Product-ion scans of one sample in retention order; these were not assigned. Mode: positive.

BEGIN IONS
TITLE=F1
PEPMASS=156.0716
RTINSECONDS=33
111.0659 7
110.0637 100
95.0519 11
94.0385 4
93.0357 44
83.0508 46
82.0429 18
81.0358 8
END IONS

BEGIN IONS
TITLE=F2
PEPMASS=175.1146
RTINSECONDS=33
175.1143 22
158.0882 18
157.1022 5
131.0950 9
130.0913 100
116.0637 43
112.0791 22
98.0514 23
88.0665 6
84.0702 12
END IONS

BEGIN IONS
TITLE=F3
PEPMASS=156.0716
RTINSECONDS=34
111.0676 6
110.0638 100
95.0523 8
93.0360 40
83.0509 51
82.0427 24
81.0348 11
END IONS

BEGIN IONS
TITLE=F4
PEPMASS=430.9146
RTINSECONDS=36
306.8505 21
258.1085 17
226.9488 15
219.0798 22
200.0360 16
191.0739 19
180.8901 14
164.9163 100
158.9591 28
90.9675 25
END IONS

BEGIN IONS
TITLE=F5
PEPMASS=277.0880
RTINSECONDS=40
277.0874 100
221.0169 33
162.0442 5
160.0933 5
160.0298 7
130.0803 4
130.0437 8
104.0991 10
84.0711 4
84.0351 12
END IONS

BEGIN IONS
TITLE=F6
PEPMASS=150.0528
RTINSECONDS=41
135.0239 18
133.0260 22
110.0278 6
104.0464 7
102.0469 12
87.0167 16
85.0752 5
85.0387 13
85.0209 4
84.0350 100
END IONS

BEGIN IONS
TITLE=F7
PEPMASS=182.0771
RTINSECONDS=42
147.0384 6
136.0697 52
123.0372 37
119.0420 54
118.0578 5
107.0412 16
95.0404 38
92.0489 5
91.0454 100
77.0285 4
END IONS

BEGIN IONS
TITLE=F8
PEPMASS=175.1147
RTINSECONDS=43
175.1138 31
158.0873 13
131.0954 7
130.0912 100
116.0632 57
112.0795 18
98.0516 13
97.0668 5
88.0660 4
84.0706 6
END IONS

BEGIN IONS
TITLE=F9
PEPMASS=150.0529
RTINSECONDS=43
135.0231 26
133.0260 37
104.9942 9
104.0456 24
102.0469 27
87.0178 35
86.9827 12
85.0743 35
84.0712 12
84.0348 100
END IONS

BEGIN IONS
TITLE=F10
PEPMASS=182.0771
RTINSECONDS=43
147.0380 5
136.0696 54
123.0373 42
119.0419 56
118.0578 5
107.0413 20
95.0403 39
92.0488 6
91.0451 100
END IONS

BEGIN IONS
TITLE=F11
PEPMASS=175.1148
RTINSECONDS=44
175.1143 30
158.0878 13
141.0591 5
131.0928 6
130.0913 100
116.0631 44
112.0787 13
98.0517 6
97.0669 8
84.0723 4
END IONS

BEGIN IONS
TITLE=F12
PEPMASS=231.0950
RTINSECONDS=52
197.0592 12
196.0565 100
171.0723 31
150.0512 12
125.0642 56
116.0630 55
113.0462 37
112.0431 62
110.0154 12
88.0296 14
END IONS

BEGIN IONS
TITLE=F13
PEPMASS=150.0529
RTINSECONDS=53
133.0249 81
104.9923 11
104.0447 57
102.0468 61
90.0274 12
87.0167 100
85.0191 16
85.0006 14
84.0348 28
76.9956 15
END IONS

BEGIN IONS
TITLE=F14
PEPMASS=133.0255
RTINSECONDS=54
110.0264 11
107.0408 18
91.0456 44
87.0893 6
87.0164 6
86.0871 100
END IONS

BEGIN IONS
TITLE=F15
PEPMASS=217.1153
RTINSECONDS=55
189.0305 11
170.0249 8
160.0388 13
132.0374 6
130.0597 11
124.0158 7
116.0633 100
114.0483 6
84.0723 12
84.0352 8
END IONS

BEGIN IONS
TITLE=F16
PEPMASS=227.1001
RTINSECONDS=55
142.0805 18
139.9938 5
116.0633 17
114.0476 7
113.0469 7
112.0432 100
110.0645 11
95.0162 12
94.0317 5
84.0342 8
END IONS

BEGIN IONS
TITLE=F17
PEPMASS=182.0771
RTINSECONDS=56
147.0382 5
136.0696 47
123.0372 37
119.0421 52
118.0579 7
107.0413 18
95.0405 37
92.0487 6
91.0454 100
77.0284 5
END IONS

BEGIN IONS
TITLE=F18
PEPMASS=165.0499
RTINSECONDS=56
123.0373 39
120.0476 5
119.0419 37
105.0366 10
103.0456 7
96.0447 7
95.0406 100
94.0333 6
91.0454 53
77.0283 20
END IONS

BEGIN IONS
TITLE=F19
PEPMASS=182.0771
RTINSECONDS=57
147.0383 5
136.0695 48
123.0373 38
119.0421 52
118.0579 6
107.0413 17
95.0405 40
92.0489 6
91.0453 100
77.0288 5
END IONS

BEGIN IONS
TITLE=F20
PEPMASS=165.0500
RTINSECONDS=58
123.0372 38
120.0472 5
119.0417 35
105.0365 7
103.0458 7
96.0436 5
95.0406 100
92.0494 4
91.0449 45
77.0280 21
END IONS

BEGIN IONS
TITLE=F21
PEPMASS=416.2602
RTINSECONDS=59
321.1855 27
305.1743 15
304.1768 31
303.1748 100
286.1652 15
285.1641 46
275.1801 17
172.0780 10
152.0512 14
86.0871 12
END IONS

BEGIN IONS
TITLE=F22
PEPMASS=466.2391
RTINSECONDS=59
355.1543 12
354.1539 20
353.1552 69
351.1212 12
336.1329 28
335.1438 40
303.1752 25
285.1664 14
152.0514 100
86.0874 12
END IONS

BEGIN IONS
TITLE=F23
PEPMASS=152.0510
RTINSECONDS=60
152.0513 44
136.0253 12
135.0234 100
134.0389 6
128.0107 5
110.0275 32
110.0013 5
107.0263 5
END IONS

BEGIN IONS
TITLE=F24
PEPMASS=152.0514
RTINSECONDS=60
152.0514 36
136.0269 7
135.0240 100
128.0389 4
110.0274 31
107.0263 6
82.0296 5
80.0151 6
END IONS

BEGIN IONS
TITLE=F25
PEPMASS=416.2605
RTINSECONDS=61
321.1859 19
305.1742 11
304.1773 17
303.1752 66
285.1646 33
275.1785 11
152.0512 100
137.0397 16
130.0793 8
86.0866 8
END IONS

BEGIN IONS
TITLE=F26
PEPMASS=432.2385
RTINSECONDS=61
337.1635 24
319.1517 50
301.1441 14
224.0773 25
219.0765 13
206.0658 15
202.0522 10
152.0509 100
137.0390 11
116.0634 12
END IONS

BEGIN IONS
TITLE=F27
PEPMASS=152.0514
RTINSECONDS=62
152.0511 28
136.0254 6
135.0237 100
134.0396 5
128.0380 6
110.0267 32
107.0279 8
END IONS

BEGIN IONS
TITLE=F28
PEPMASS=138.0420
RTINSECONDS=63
138.0414 8
120.0300 5
120.0129 9
119.0280 84
111.0300 6
110.0274 100
94.0313 20
92.0151 12
91.0452 4
82.0296 18
END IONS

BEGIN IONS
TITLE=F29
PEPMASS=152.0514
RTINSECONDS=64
152.0511 25
136.0265 7
135.0238 100
134.0393 7
128.0392 5
110.0269 37
107.0271 7
80.0141 4
END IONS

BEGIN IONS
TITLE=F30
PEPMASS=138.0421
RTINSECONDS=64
138.0429 9
120.0301 6
120.0110 6
119.0281 78
111.0295 6
110.0275 100
94.0311 21
92.0150 8
82.0305 13
END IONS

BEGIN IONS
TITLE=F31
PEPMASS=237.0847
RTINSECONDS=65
203.0477 12
185.0368 6
147.0575 10
146.0543 100
128.0424 15
118.0563 4
END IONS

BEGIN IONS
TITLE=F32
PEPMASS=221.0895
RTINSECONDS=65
175.0818 10
158.0551 60
157.0712 50
133.0416 5
132.0382 66
131.0618 5
130.0586 100
104.0408 4
END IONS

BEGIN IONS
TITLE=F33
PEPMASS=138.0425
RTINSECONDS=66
138.0418 6
136.0551 7
120.0313 6
120.0121 5
119.0279 89
110.0268 100
94.0316 22
92.9996 5
92.0147 15
82.0302 11
END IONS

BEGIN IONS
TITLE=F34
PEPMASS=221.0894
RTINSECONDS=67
175.0821 10
159.0583 6
158.0548 70
157.0708 51
133.0427 5
132.0379 73
131.0615 12
130.0587 100
END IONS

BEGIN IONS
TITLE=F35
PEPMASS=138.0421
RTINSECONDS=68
138.0408 9
136.0573 5
120.0311 10
120.0120 9
119.0281 90
111.0291 6
110.0276 100
94.0312 24
92.0161 10
82.0307 13
END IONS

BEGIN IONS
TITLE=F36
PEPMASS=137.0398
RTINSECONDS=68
137.0399 100
120.0309 4
120.0117 8
119.0280 82
110.0273 67
109.0311 7
94.0308 14
92.0151 13
82.0302 12
END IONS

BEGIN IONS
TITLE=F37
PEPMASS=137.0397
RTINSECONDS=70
137.0399 100
120.0304 8
120.0119 5
119.0281 90
111.0283 7
110.0270 74
109.0321 4
94.0315 18
92.0153 10
82.0306 14
END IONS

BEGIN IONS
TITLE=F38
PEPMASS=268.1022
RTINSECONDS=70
153.0518 6
153.0363 8
152.0514 100
137.0396 28
135.0239 15
110.0271 5
END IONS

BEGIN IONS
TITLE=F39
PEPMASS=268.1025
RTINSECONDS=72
153.0517 6
153.0363 8
152.0513 100
137.0396 11
135.0239 17
110.0271 4
END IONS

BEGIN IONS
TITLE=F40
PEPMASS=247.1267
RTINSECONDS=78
184.0927 42
156.0960 29
138.0852 7
137.0996 8
130.0438 19
118.0785 16
110.0639 10
102.0464 8
86.0864 7
84.0350 100
END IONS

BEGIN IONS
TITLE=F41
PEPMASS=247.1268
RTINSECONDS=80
230.0993 9
185.0948 4
184.0925 63
183.1105 6
156.0957 22
138.0870 9
130.0437 13
118.0791 10
84.0349 100
END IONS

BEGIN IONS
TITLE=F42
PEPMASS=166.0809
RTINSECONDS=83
121.0763 10
120.0739 100
118.0577 4
104.0487 7
103.0459 76
93.0608 11
91.0450 8
84.9504 8
END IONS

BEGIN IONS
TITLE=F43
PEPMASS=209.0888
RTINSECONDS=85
174.0515 16
146.0547 100
136.0704 26
132.0374 30
128.0424 9
120.0378 46
118.0573 48
94.0566 13
92.0417 11
91.0446 11
END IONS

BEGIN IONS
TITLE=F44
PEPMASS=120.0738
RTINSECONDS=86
120.0728 16
118.0578 10
105.0365 11
104.0490 14
103.0460 100
102.0379 11
95.0408 11
92.0485 4
91.0452 39
77.0284 37
END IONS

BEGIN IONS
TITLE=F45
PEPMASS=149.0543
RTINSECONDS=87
107.0420 5
105.0369 13
104.0504 7
103.0460 100
95.0402 14
91.0453 17
84.0708 8
79.0441 20
77.0292 24
END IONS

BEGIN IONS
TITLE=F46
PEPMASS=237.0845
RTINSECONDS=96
174.0503 29
146.0540 100
136.0683 28
132.0379 15
128.0440 10
120.0377 20
119.0644 15
118.0570 49
110.0635 17
94.0536 9
END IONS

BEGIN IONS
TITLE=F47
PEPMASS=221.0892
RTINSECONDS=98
175.0815 30
159.0567 6
158.0549 100
157.0698 38
146.0544 5
133.0410 12
132.0381 98
131.0619 8
130.0591 95
END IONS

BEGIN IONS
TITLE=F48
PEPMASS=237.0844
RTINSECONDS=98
174.0501 58
148.0322 16
147.0569 10
146.0544 100
136.0696 42
132.0387 22
120.0368 44
119.0611 10
118.0581 58
94.0565 19
END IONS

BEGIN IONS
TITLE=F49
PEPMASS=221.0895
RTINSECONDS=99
175.0819 22
159.0574 9
158.0548 91
157.0709 32
146.0544 5
133.0412 9
132.0381 100
131.0621 8
130.0585 91
END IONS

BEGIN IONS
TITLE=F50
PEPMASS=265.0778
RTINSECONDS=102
167.0817 5
166.0817 25
121.0774 14
120.0740 100
110.0638 5
103.0448 6
100.0694 12
84.0709 4
END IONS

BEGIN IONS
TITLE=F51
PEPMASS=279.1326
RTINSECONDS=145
137.0729 7
136.0697 100
119.0425 22
116.0628 26
91.0452 22
END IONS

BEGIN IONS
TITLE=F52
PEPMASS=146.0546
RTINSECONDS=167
144.0738 38
143.0668 35
142.0590 5
119.0614 8
118.0573 54
117.0505 74
116.0482 6
115.0472 25
92.0495 7
91.0454 100
END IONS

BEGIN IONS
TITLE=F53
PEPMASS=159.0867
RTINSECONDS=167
159.0856 13
143.0656 15
142.0598 30
140.0437 15
133.0766 16
132.0746 66
130.0580 98
118.0561 14
117.0503 100
115.0473 69
END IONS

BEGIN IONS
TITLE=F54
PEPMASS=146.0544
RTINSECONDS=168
144.0745 38
143.0669 35
119.0611 8
118.0575 63
117.0502 78
116.0524 9
115.0463 21
92.0480 7
91.0455 100
89.0289 7
END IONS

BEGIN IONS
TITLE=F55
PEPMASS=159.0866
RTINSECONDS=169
159.0867 11
143.0650 15
142.0579 31
132.0743 74
131.0623 16
130.0588 100
117.0500 96
116.0423 18
115.0465 65
105.0623 12
END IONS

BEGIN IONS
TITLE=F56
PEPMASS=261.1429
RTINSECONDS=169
244.1183 9
198.1092 47
171.1184 8
170.1130 21
132.0958 23
130.0431 41
102.0478 9
86.0873 86
85.0387 8
84.0350 100
END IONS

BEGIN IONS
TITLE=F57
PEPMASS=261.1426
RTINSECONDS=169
244.1177 9
198.1074 34
170.1117 17
142.0434 6
132.0959 16
130.0433 39
102.0453 9
86.0871 100
85.0386 9
84.0349 87
END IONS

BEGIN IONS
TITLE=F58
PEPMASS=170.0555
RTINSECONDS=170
170.0546 39
142.0592 26
141.0523 5
116.0474 7
115.0469 100
END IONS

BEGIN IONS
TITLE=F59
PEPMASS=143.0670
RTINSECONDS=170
143.0673 96
140.0447 6
128.0429 9
127.0462 9
118.0581 18
117.0504 61
116.0499 17
115.0469 100
91.0452 47
89.0286 9
END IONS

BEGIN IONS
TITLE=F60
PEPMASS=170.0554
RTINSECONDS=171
170.0564 33
142.0590 20
141.0508 7
116.0482 6
115.0471 100
END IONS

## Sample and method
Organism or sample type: Kyphosus vaigiensis
Instrument: maXis
Preparation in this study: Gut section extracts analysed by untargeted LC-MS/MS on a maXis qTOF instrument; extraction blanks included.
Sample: treatment: Gracilaria diet; material: gut (foregut or midgut); setting: farmed
Study: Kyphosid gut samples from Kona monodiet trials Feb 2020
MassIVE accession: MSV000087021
